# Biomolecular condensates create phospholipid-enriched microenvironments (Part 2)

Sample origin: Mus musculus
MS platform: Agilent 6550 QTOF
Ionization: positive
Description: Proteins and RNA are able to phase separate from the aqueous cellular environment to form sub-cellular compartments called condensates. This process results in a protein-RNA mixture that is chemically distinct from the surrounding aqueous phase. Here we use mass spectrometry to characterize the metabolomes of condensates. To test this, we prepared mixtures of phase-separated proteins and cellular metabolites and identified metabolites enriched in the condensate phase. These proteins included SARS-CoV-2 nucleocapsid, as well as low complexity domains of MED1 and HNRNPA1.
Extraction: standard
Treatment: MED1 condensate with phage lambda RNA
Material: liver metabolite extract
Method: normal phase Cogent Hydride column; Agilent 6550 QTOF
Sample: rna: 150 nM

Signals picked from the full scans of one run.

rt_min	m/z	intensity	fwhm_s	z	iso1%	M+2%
9.03	229.1	6.9e3	16	-	-	-
9.03	287.2	6.9e3	17	-	-	-
9.04	356.1	1.9e4	19	-	-	-
9.04	822.6	1.3e4	14	-	-	-
9.04	327.3	9.2e3	16	-	-	-
9.06	770.6	2.8e4	11	1	55	-
9.06	473.3	1.0e4	22	-	-	-
9.06	406.2	9.3e3	4	-	-	-
9.06	852.2	8.5e3	7	-	-	-
9.06	341.3	7.7e3	5	-	-	-
9.08	850.6	9.7e3	6	-	-	-
9.08	654.3	6.4e3	5	-	-	-
9.09	238.1	1.5e4	6	-	-	-
9.13	816.6	8.5e3	4	-	-	-
9.13	311.3	7.6e3	16	-	-	-
9.14	283.3	9.9e3	6	-	-	-
9.16	233.1	3.3e4	21	-	-	-
9.16	631.1	3.2e4	12	-	-	-
9.16	746.6	3.1e4	10	1	40	-
9.16	172.1	1.9e4	6	-	-	-
9.16	286.1	1.2e4	8	-	-	-
9.16	210.1	1.2e4	21	-	-	-
9.16	407.2	1.1e4	4	-	-	-
9.18	173.1	2.1e4	52	-	-	-
9.19	213.2	1.5e4	29	-	-	-
9.19	415.2	1.2e4	24	-	-	-
9.21	302.0	3.6e4	13	-	-	-
9.21	324.1	1.8e4	12	-	-	-
9.21	313.3	1.4e4	23	-	-	-
9.22	746.6	2.3e4	7	-	-	-
9.22	227.2	1.7e4	28	-	-	-
9.22	285.2	1.4e4	29	-	-	-
9.22	299.3	1.3e4	28	-	-	-
9.22	440.1	1.3e4	7	-	-	-
9.22	236.1	1.2e4	17	-	-	-
9.22	271.2	1.2e4	29	-	-	-
9.24	272.1	2.4e4	5	-	-	-
9.24	298.1	1.7e4	5	-	-	-
9.26	402.3	2.4e4	5	-	-	-
9.26	332.1	2.1e4	6	-	-	-
